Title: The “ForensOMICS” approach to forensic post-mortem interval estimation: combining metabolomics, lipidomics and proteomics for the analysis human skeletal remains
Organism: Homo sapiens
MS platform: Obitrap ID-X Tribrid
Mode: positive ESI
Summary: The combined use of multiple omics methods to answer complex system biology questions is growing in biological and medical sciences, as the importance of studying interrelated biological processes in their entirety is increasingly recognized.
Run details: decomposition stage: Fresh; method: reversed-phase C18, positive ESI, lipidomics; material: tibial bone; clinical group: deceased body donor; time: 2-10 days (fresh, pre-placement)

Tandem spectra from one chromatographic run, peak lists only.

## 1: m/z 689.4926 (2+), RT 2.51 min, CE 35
Weak [≤ 10 %]: [147.364, 243.152, 872.539, 873.547, 1141.821, 221.640, 222.142, 199.627, 161.117, 147.344, 1024.304, 1097.796]
Medium [10–30 %]: [221.138, 134.089, 147.354, 199.125, 313.310, 357.336, 178.115]
Strong [30–70 %]: [177.112, 173.459]
Very strong [> 70 %]: [133.086]

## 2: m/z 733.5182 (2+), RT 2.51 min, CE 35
Weak [≤ 10 %]: [622.370, 1196.378, 916.574, 411.297, 960.057, 196.302, 233.921, 231.898, 187.684, 321.047, 233.420, 134.089, 203.472, 184.842, 131.070, 138.107, 161.366, 130.468]
Medium [10–30 %]: [221.139]
Strong [30–70 %]: [177.112]
Very strong [> 70 %]: [173.461, 133.086]

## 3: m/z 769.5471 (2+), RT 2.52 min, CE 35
Weak [≤ 10 %]: [385.369, 769.546, 397.243, 251.665, 1213.868, 1257.908, 309.191, 283.173, 149.956, 815.014, 178.116, 688.307, 131.070]
Medium [10–30 %]: [341.343, 221.139, 761.533, 761.031, 173.451, 199.126]
Strong [30–70 %]: [177.112]
Very strong [> 70 %]: [133.086, 173.461]

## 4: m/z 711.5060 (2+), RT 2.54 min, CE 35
Weak [≤ 10 %]: [265.165, 1185.841, 1228.874, 353.218, 1096.786, 703.492, 1184.845, 917.567, 1141.829, 269.283, 723.439]
Medium [10–30 %]: [221.138, 173.454, 313.310, 357.337, 199.125, 711.501, 309.190, 175.097]
Strong [30–70 %]: [177.112, 173.464]
Very strong [> 70 %]: [133.086]

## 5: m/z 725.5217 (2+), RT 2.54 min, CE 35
Weak [≤ 10 %]: [131.070, 134.089, 784.482, 1081.800, 1257.914, 855.516, 173.466]
Medium [10–30 %]: [173.457, 199.125, 221.138, 725.523, 341.342, 147.353, 147.363, 1212.876, 717.009, 1080.795, 717.510, 251.665, 265.165]
Strong [30–70 %]: [177.112]
Very strong [> 70 %]: [133.086]

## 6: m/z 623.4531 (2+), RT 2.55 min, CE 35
Weak [≤ 10 %]: [397.241, 855.521, 1148.632, 268.655, 340.476, 960.823, 131.070, 559.346, 301.672]
Medium [10–30 %]: [221.138, 313.309, 117.091, 740.460, 784.488, 265.164, 353.218, 679.413, 199.124]
Strong [30–70 %]: [177.112, 173.464, 173.455]
Very strong [> 70 %]: [133.086]

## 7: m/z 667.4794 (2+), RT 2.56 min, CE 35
Weak [≤ 10 %]: [1220.440, 432.084, 1176.155, 134.089, 855.513, 221.366, 257.301, 275.830, 598.917, 729.248, 467.231, 186.513, 228.970]
Medium [10–30 %]: [221.138, 872.540, 313.311, 309.190, 265.165, 199.126]
Strong [30–70 %]: [177.112]
Very strong [> 70 %]: [133.086, 173.458]

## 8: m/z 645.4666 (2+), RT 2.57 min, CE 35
Weak [≤ 10 %]: [173.453, 964.716, 636.952, 134.089, 131.070, 175.097, 645.472, 723.436, 828.514, 155.099, 567.705, 1052.757, 1008.743]
Medium [10–30 %]: [117.091, 199.125, 357.337, 309.190, 784.490]
Strong [30–70 %]: [177.112, 173.463, 221.138]
Very strong [> 70 %]: [133.086]

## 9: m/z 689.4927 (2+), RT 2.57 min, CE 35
Weak [≤ 10 %]: [357.337, 313.310, 243.151, 960.595, 265.165, 1004.620, 916.569, 1096.792, 1140.806, 1005.622, 1052.756, 131.070, 1048.643, 1185.842]
Medium [10–30 %]: [221.138, 173.455, 173.465, 309.191, 199.125]
Strong [30–70 %]: [133.086, 177.112]
Very strong [> 70 %]: [689.495]

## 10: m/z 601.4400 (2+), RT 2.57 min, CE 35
Weak [≤ 10 %]: [239.148, 147.379, 147.368, 265.164, 155.099, 749.972]
Medium [10–30 %]: [221.138, 147.359, 147.348, 134.089, 283.175, 173.466, 221.640, 117.091, 199.125, 921.692, 829.518, 965.722, 147.338]
Strong [30–70 %]: [177.112, 173.456]
Very strong [> 70 %]: [133.086]

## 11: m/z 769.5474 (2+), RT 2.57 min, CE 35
Weak [≤ 10 %]: [1048.653, 353.218, 1212.876, 265.164, 243.151, 309.189, 1093.672, 1345.962, 229.652, 1213.884, 131.070, 1257.901]
Medium [10–30 %]: [221.138, 769.546, 173.456, 173.465, 341.341, 199.125, 397.242, 960.592]
Strong [30–70 %]: [177.112]
Very strong [> 70 %]: [133.086]

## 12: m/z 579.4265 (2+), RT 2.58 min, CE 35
Weak [≤ 10 %]: [313.311, 265.164, 784.488, 591.358, 767.458, 636.390, 828.507, 327.202, 635.387, 450.777, 571.413, 921.687, 696.439]
Medium [10–30 %]: [221.138, 357.337, 117.091, 199.125, 353.218, 229.652]
Strong [30–70 %]: [173.459, 177.112]
Very strong [> 70 %]: [133.086]

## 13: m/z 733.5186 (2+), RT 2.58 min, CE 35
Weak [≤ 10 %]: [342.281, 283.175, 1055.743, 645.941, 178.115, 725.508, 134.089, 341.786, 959.031, 462.373, 273.623, 442.790, 441.269, 192.543, 203.128, 186.621]
Medium [10–30 %]: [221.139, 726.011, 313.309]
Strong [30–70 %]: [173.460, 177.112]
Very strong [> 70 %]: [133.086]

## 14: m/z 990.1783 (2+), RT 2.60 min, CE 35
Weak [≤ 10 %]: [380.327, 305.520, 197.348, 184.256, 196.616, 160.837]
Medium [10–30 %]: [293.210, 643.456, 990.176, 627.465, 177.112, 1225.812, 787.306, 894.169, 650.745, 221.139]
Very strong [> 70 %]: [173.461]

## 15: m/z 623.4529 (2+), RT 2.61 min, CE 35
Weak [≤ 10 %]: [251.665, 784.490, 309.191, 175.097, 283.174, 696.443, 679.415, 357.338, 1009.748]
Medium [10–30 %]: [199.126, 313.310, 147.357, 117.091, 614.940, 828.517, 243.152, 740.464, 265.164]
Strong [30–70 %]: [177.112, 221.139, 173.459]
Very strong [> 70 %]: [133.086]

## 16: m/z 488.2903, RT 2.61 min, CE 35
Medium [10–30 %]: [329.297, 175.039, 178.925]
Strong [30–70 %]: [239.095, 251.113, 89.059, 121.065, 233.190, 471.334, 143.070, 311.257, 133.086, 239.959, 151.994, 300.131, 320.160, 150.112, 368.178]
Very strong [> 70 %]: [103.075, 359.206]

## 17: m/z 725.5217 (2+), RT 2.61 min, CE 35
Weak [≤ 10 %]: [916.567, 1213.878, 872.545, 265.165, 175.096, 770.961, 624.148, 683.179, 875.077]
Medium [10–30 %]: [173.454, 717.009, 725.524, 353.217, 199.125, 397.244, 341.342, 309.190, 131.070]
Strong [30–70 %]: [177.112, 173.464, 221.138]
Very strong [> 70 %]: [133.086]

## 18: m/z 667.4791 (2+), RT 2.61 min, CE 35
Weak [≤ 10 %]: [1035.718, 1289.600, 309.192, 387.280, 759.224, 170.014, 453.816, 326.555, 243.151, 153.322]
Medium [10–30 %]: [313.311, 199.126, 872.539, 173.453, 784.486, 353.217, 1052.758, 960.593]
Strong [30–70 %]: [173.463, 177.112, 221.138]
Very strong [> 70 %]: [133.086]

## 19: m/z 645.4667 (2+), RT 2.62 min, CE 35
Weak [≤ 10 %]: [353.218, 784.487, 1052.766]
Medium [10–30 %]: [173.465, 199.125, 357.336, 309.190, 636.954, 117.091, 313.310, 872.544, 828.516, 265.164, 1053.774, 645.466, 243.151, 155.099, 269.283]
Strong [30–70 %]: [177.112, 173.456, 221.138]
Very strong [> 70 %]: [133.086]

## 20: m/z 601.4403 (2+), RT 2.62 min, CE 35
Weak [≤ 10 %]: [353.217, 785.495, 199.124, 134.089, 965.713, 636.390, 873.543, 397.243, 829.525, 679.414, 1082.915]
Medium [10–30 %]: [221.139, 117.091, 178.115, 1009.743, 357.337, 921.690, 243.654]
Strong [30–70 %]: [177.112, 173.455, 173.465]
Very strong [> 70 %]: [133.086]

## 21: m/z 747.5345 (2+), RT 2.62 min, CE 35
Weak [≤ 10 %]: [199.126, 134.089, 283.176, 377.168, 1006.619, 161.118, 464.161, 683.274, 523.088, 154.817, 749.474, 131.070, 154.115, 351.525, 235.307]
Medium [10–30 %]: [221.138, 749.037, 731.508]
Strong [30–70 %]: [133.086, 173.459, 177.112]
Very strong [> 70 %]: [749.549]

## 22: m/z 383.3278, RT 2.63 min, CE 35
Medium [10–30 %]: [103.035, 328.017]
Strong [30–70 %]: [315.191, 164.921]
Very strong [> 70 %]: [86.060, 383.329]

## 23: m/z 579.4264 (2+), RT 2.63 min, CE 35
Weak [≤ 10 %]: [243.653, 965.716, 571.416, 471.271, 785.491, 427.935, 197.880, 353.219, 767.464, 199.627, 697.441]
Medium [10–30 %]: [134.089, 833.645, 313.310, 117.091, 357.339, 221.640, 877.669]
Strong [30–70 %]: [177.112, 221.138]
Very strong [> 70 %]: [133.086, 173.457]

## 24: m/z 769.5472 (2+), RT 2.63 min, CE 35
Weak [≤ 10 %]: [147.349, 397.243, 769.547, 1168.850, 353.217, 1004.623, 251.664, 309.191, 1213.877, 1092.672, 199.125, 960.593]
Medium [10–30 %]: [341.342, 147.359, 385.369, 1301.932, 761.531, 147.369]
Strong [30–70 %]: [177.112, 173.461, 221.138]
Very strong [> 70 %]: [133.086]

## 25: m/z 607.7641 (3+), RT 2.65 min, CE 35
Medium [10–30 %]: [1168.849, 591.360, 341.208, 1037.781, 613.833, 567.088, 420.800, 447.505, 182.603, 256.700, 264.687, 163.003, 720.137, 164.257, 199.125, 385.369, 213.337, 160.302]
Strong [30–70 %]: [173.465, 221.139]
Very strong [> 70 %]: [173.456, 177.112]

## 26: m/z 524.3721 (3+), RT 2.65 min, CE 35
Medium [10–30 %]: [524.371]
Very strong [> 70 %]: [184.073]

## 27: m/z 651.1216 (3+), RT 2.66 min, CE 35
Medium [10–30 %]: [243.152, 1256.897, 1568.316, 994.748, 268.686, 316.203, 1464.583, 497.360, 313.847, 184.074, 1268.546, 418.373, 417.508, 223.840, 275.433, 364.408]
Strong [30–70 %]: [221.138, 173.465, 199.125]
Very strong [> 70 %]: [173.456, 337.235, 177.112]

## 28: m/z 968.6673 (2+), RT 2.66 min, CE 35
Medium [10–30 %]: [221.139, 1148.521, 973.028, 523.358, 810.605, 314.665, 543.711, 1196.578, 396.317, 155.232, 195.910, 213.989]
Strong [30–70 %]: [177.112, 173.454]
Very strong [> 70 %]: [968.660, 173.463]

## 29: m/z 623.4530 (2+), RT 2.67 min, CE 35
Weak [≤ 10 %]: [309.190, 652.410, 503.311, 265.164, 751.754, 761.557, 455.638, 175.096, 822.306, 432.871, 360.172, 199.495, 272.514]
Medium [10–30 %]: [221.138, 117.091, 199.125, 313.310, 357.337]
Strong [30–70 %]: [173.455, 173.465, 177.112]
Very strong [> 70 %]: [133.086]

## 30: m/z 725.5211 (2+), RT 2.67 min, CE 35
Weak [≤ 10 %]: [717.507, 784.491, 725.522, 353.219, 175.096, 199.125, 535.458, 594.198, 1177.691, 178.115, 216.926, 504.175, 380.724, 499.257, 204.617, 216.842]
Medium [10–30 %]: [341.342, 221.138, 1213.876]
Strong [30–70 %]: [177.112]
Very strong [> 70 %]: [173.462, 133.086]

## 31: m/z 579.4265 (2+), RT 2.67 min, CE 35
Weak [≤ 10 %]: [222.141, 155.099, 199.627, 451.279, 164.920, 653.413, 358.341, 200.128, 337.274, 243.654]
Medium [10–30 %]: [173.456, 134.089, 221.138, 147.360, 178.115, 966.725, 922.695, 173.466, 147.350, 117.091]
Strong [30–70 %]: [177.112]
Very strong [> 70 %]: [133.086]

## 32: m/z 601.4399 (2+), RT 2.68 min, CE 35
Weak [≤ 10 %]: [243.152, 117.091, 124.080, 313.309, 155.099, 723.438, 265.165, 199.126, 309.190, 627.948, 197.807, 131.070, 623.334, 175.399, 697.816, 239.263, 165.168, 175.096]
Medium [10–30 %]: [221.138]
Strong [30–70 %]: [173.459, 177.112]
Very strong [> 70 %]: [133.086]

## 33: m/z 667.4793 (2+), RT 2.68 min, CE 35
Weak [≤ 10 %]: [199.125, 341.778, 146.094, 265.164, 283.175, 1141.825, 397.244, 1052.767, 1097.789, 353.217, 131.070, 965.717, 421.391, 667.479]
Medium [10–30 %]: [313.310, 357.337, 1096.793, 658.965]
Strong [30–70 %]: [173.461, 177.112, 221.138]
Very strong [> 70 %]: [133.086]

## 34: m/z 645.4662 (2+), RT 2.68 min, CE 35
Weak [≤ 10 %]: [199.125, 229.651, 175.096, 353.218, 322.651, 1087.046, 237.274, 516.001, 309.192, 195.986, 1038.458, 366.659, 267.180]
Medium [10–30 %]: [221.138, 173.466, 117.091, 265.164, 313.310, 964.716]
Strong [30–70 %]: [173.456, 177.112]
Very strong [> 70 %]: [133.086]

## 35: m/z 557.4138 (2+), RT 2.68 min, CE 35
Weak [≤ 10 %]: [221.640, 178.116, 428.765, 313.310, 265.166, 785.496, 653.414, 266.168, 283.175, 239.149, 131.070, 314.313, 199.627, 549.400]
Medium [10–30 %]: [173.455, 221.139, 173.465, 134.089, 117.091, 199.125]
Strong [30–70 %]: [177.112]
Very strong [> 70 %]: [133.086]

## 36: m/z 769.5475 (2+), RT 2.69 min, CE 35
Weak [≤ 10 %]: [761.539, 1257.902, 229.652, 1212.880, 265.165, 1389.989, 1004.618, 175.097, 131.070, 936.301, 805.465]
Medium [10–30 %]: [221.139, 341.342, 769.546, 155.099, 283.175, 199.125, 173.467, 353.218]
Strong [30–70 %]: [177.112]
Very strong [> 70 %]: [133.086, 173.457]

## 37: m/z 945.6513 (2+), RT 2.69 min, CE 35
Medium [10–30 %]: [369.191, 221.138, 253.405, 341.343, 613.433, 397.243, 381.863, 377.557, 353.953, 450.581, 199.290, 264.453, 156.260, 199.426, 203.394, 186.674]
Strong [30–70 %]: [177.112]
Very strong [> 70 %]: [173.458]

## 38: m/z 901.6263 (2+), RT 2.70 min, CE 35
Medium [10–30 %]: [385.369, 1313.807, 147.343, 199.125, 277.217, 1655.128, 441.271, 308.078, 507.408, 1357.823, 790.168, 387.497, 680.575, 403.578, 1697.354]
Strong [30–70 %]: [221.139, 147.352, 341.342, 147.363, 555.387]
Very strong [> 70 %]: [177.112, 173.457]

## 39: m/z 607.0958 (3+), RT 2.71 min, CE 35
Medium [10–30 %]: [385.368, 243.654, 1675.548, 1168.838, 994.442, 199.126, 175.096, 229.652, 242.538, 243.152, 200.549, 304.006, 360.952, 226.929, 162.607, 240.565]
Strong [30–70 %]: [221.138]
Very strong [> 70 %]: [173.464, 177.112, 173.455]

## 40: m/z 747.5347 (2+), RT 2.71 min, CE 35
Weak [≤ 10 %]: [199.125, 961.598, 1256.898, 1048.649, 1092.675, 265.165, 516.339, 943.574, 960.587, 1490.848, 533.340, 178.115, 1301.933, 417.857]
Medium [10–30 %]: [221.138, 341.342, 385.369, 1169.850]
Strong [30–70 %]: [747.541, 177.112]
Very strong [> 70 %]: [173.460, 133.086]

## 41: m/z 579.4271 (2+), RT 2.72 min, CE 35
Weak [≤ 10 %]: [679.411, 635.387, 696.443, 146.094, 450.274, 134.089, 921.689, 652.408, 229.651, 784.490, 357.336, 964.714, 283.174, 986.683]
Medium [10–30 %]: [221.138, 313.310, 199.125, 740.461, 117.091]
Strong [30–70 %]: [177.112, 173.459]
Very strong [> 70 %]: [133.086]

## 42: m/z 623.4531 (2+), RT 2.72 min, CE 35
Weak [≤ 10 %]: [221.640, 199.125, 615.441, 313.310, 741.465, 873.543, 283.175, 829.527, 131.070, 965.717, 785.488, 243.152, 1053.762, 178.116, 357.337]
Medium [10–30 %]: [221.138, 117.091, 1009.740, 134.089]
Strong [30–70 %]: [173.461, 177.112]
Very strong [> 70 %]: [133.086]

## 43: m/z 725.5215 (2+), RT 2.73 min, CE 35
Weak [≤ 10 %]: [873.539, 199.125, 1168.848, 784.493, 812.493, 309.192, 917.570, 327.203, 961.605, 1125.833]
Medium [10–30 %]: [341.342, 221.139, 725.522, 173.467, 1257.904, 385.368, 353.217, 717.506, 916.570]
Strong [30–70 %]: [173.457, 177.112]
Very strong [> 70 %]: [133.086]

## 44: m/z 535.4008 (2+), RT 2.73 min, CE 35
Weak [≤ 10 %]: [591.360, 265.165, 282.677, 997.480, 283.177, 283.570, 313.310, 788.610, 117.091, 283.004, 268.906, 124.081, 411.734]
Medium [10–30 %]: [221.139, 173.454, 406.248, 102.067, 239.148, 406.750]
Strong [30–70 %]: [173.463, 177.112]
Very strong [> 70 %]: [133.086]

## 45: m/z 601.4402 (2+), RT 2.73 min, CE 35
Weak [≤ 10 %]: [212.139, 182.429, 228.084, 166.379, 177.861, 156.440, 134.733, 164.156, 115.673, 118.071, 120.645]
Medium [10–30 %]: [221.139, 177.112, 1033.513, 309.190, 381.288, 314.147]
Strong [30–70 %]: [133.086]
Very strong [> 70 %]: [173.455, 173.465]

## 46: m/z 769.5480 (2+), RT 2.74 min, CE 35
Weak [≤ 10 %]: [1005.626, 353.218, 1301.921, 1345.957, 1256.898]
Medium [10–30 %]: [173.465, 341.342, 385.368, 243.152, 761.532, 251.665, 1300.924, 199.125, 1213.877, 309.190, 761.034, 131.070]
Strong [30–70 %]: [177.112, 173.455, 221.138, 769.544]
Very strong [> 70 %]: [133.086]

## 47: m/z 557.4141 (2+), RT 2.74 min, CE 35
Weak [≤ 10 %]: [876.655, 309.192, 965.720, 920.679, 146.093, 652.414, 124.080, 723.436, 588.630, 134.089, 282.177, 297.091]
Medium [10–30 %]: [221.138, 428.263, 117.091, 313.311, 199.125, 696.438, 635.385]
Strong [30–70 %]: [177.112]
Very strong [> 70 %]: [173.461, 133.086]

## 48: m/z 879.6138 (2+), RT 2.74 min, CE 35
Medium [10–30 %]: [871.597, 341.342, 227.128, 385.369, 221.640, 872.096, 799.574, 1523.062, 1137.702, 629.479, 355.793, 595.192, 827.602, 1416.434, 1301.941, 1478.034, 342.345, 265.165, 1269.779]
Strong [30–70 %]: [177.112, 221.138]
Very strong [> 70 %]: [173.458]

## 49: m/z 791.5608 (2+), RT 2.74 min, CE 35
Weak [≤ 10 %]: [199.126, 309.191, 134.089, 175.097, 1137.701, 774.568, 283.174, 592.360, 1169.850, 161.118, 1124.829, 917.571, 265.163, 355.794, 783.552]
Medium [10–30 %]: [173.465, 221.138, 385.369, 341.342]
Strong [30–70 %]: [177.112, 173.456]
Very strong [> 70 %]: [133.086]

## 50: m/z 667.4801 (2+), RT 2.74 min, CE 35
Weak [≤ 10 %]: [147.376, 784.496, 1008.737, 919.697, 155.098, 147.338, 251.665]
Medium [10–30 %]: [147.356, 313.310, 199.125, 173.465, 872.545, 1053.766, 265.164, 916.563, 147.347, 147.367, 1052.771]
Strong [30–70 %]: [177.112, 221.138, 173.456]
Very strong [> 70 %]: [133.086]

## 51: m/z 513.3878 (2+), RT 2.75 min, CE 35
Weak [≤ 10 %]: [652.410, 384.738, 102.067, 679.409, 608.387, 265.165, 134.089, 243.152, 283.175, 635.385, 503.306]
Medium [10–30 %]: [384.236, 199.125, 547.333, 328.205, 327.201, 591.360, 117.091]
Strong [30–70 %]: [177.112, 173.459, 221.138]
Very strong [> 70 %]: [133.086]

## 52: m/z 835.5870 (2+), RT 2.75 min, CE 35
Medium [10–30 %]: [629.478, 147.363, 1389.995, 385.368, 1434.013, 521.345, 309.191, 1005.617, 827.576, 199.125, 1213.879, 353.217, 1345.960, 507.369, 184.073, 293.210]
Strong [30–70 %]: [221.139, 147.353, 783.577, 341.341]
Very strong [> 70 %]: [177.112, 173.459]

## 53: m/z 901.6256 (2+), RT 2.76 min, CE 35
Medium [10–30 %]: [555.388, 511.292, 341.342, 507.402, 1485.654, 1475.942, 1717.141, 715.271, 330.124, 1424.823, 819.599, 791.937, 199.126, 199.407, 385.368, 507.355, 355.040, 589.200, 777.183]
Strong [30–70 %]: [173.454]
Very strong [> 70 %]: [173.464, 177.112]

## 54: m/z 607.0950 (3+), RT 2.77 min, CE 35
Weak [≤ 10 %]: [569.100, 1423.927, 1651.709, 1404.323, 934.056, 341.342, 713.903, 1078.036, 388.859, 953.765, 950.343, 264.448, 186.057, 197.553, 162.453, 149.183, 159.898]
Medium [10–30 %]: [177.112, 221.138]
Very strong [> 70 %]: [173.458]

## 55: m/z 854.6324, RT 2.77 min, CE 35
Strong [30–70 %]: [109.101, 95.086, 293.211, 785.668, 121.101, 801.592, 277.216, 149.132, 93.070, 91.054, 556.461, 578.521, 314.019, 188.079, 319.211, 135.117, 165.974, 146.182, 149.057]
Very strong [> 70 %]: [623.418, 227.128, 507.369]

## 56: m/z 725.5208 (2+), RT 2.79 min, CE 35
Medium [10–30 %]: [341.341, 385.367, 353.218, 1081.804, 199.125, 265.165, 1213.886, 1080.805, 872.543, 1212.881, 960.589, 297.315, 397.244, 309.192, 243.152, 1047.466]
Strong [30–70 %]: [177.112, 221.138, 173.465, 725.522]
Very strong [> 70 %]: [133.086, 173.456]

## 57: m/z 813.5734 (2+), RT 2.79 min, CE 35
Medium [10–30 %]: [1345.955, 341.341, 199.125, 385.369, 309.191, 1300.927, 1256.904, 1212.869, 161.117, 1004.615, 1169.844, 397.243, 178.115, 518.284, 175.096, 735.684, 745.033, 1049.650]
Strong [30–70 %]: [221.139, 813.568]
Very strong [> 70 %]: [177.112, 173.460]

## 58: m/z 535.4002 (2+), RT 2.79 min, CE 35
Weak [≤ 10 %]: [123.329, 120.000, 103.936]
Medium [10–30 %]: [173.466, 243.152, 1014.620, 409.011, 295.952, 480.452, 358.859, 641.243, 178.532, 186.189]
Strong [30–70 %]: [177.112, 221.138]
Very strong [> 70 %]: [173.457, 133.086]

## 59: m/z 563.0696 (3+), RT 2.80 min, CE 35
Weak [≤ 10 %]: [860.670, 679.415, 1503.940]
Medium [10–30 %]: [199.125, 265.165, 283.175, 309.191, 243.151, 341.341, 221.640, 353.218, 155.099, 636.391, 178.116, 385.367, 284.178, 397.246]
Strong [30–70 %]: [173.464, 547.332, 221.138, 173.454]
Very strong [> 70 %]: [177.112]

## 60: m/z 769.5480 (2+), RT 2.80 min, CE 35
Weak [≤ 10 %]: [199.125, 761.034, 309.191, 1004.625, 353.217, 283.174, 1256.901, 1257.901, 131.070, 1125.824, 960.592, 175.097, 161.118, 1213.864]
Medium [10–30 %]: [221.138, 769.544, 341.342, 761.534, 385.368]
Strong [30–70 %]: [173.458, 177.112]
Very strong [> 70 %]: [133.086]

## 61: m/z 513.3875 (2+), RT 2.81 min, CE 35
Weak [≤ 10 %]: [503.306, 173.466, 496.396, 328.205, 652.414, 283.175, 504.876, 788.608, 155.099]
Medium [10–30 %]: [199.125, 384.237, 117.091, 564.358, 591.360, 265.164, 327.201, 102.067, 547.333]
Strong [30–70 %]: [177.112, 173.457, 221.138]
Very strong [> 70 %]: [133.086]

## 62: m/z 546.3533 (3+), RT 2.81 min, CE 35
Weak [≤ 10 %]: [549.398, 513.377, 406.249, 353.217, 514.380, 1620.134, 210.110, 243.152, 782.715, 309.190, 341.343, 948.711, 305.396, 830.948, 326.315, 282.038, 482.158]
Medium [10–30 %]: [548.393, 199.125]
Strong [30–70 %]: [177.112, 221.139]
Very strong [> 70 %]: [173.460]

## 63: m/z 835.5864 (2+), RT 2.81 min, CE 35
Medium [10–30 %]: [342.346, 147.345, 818.616, 1093.673, 147.366, 184.073, 828.075, 175.096, 441.271, 1049.645, 1257.895, 178.115, 385.370, 293.212, 1478.032]
Strong [30–70 %]: [173.455, 147.355, 783.578, 173.465, 341.341, 221.138]
Very strong [> 70 %]: [177.112]
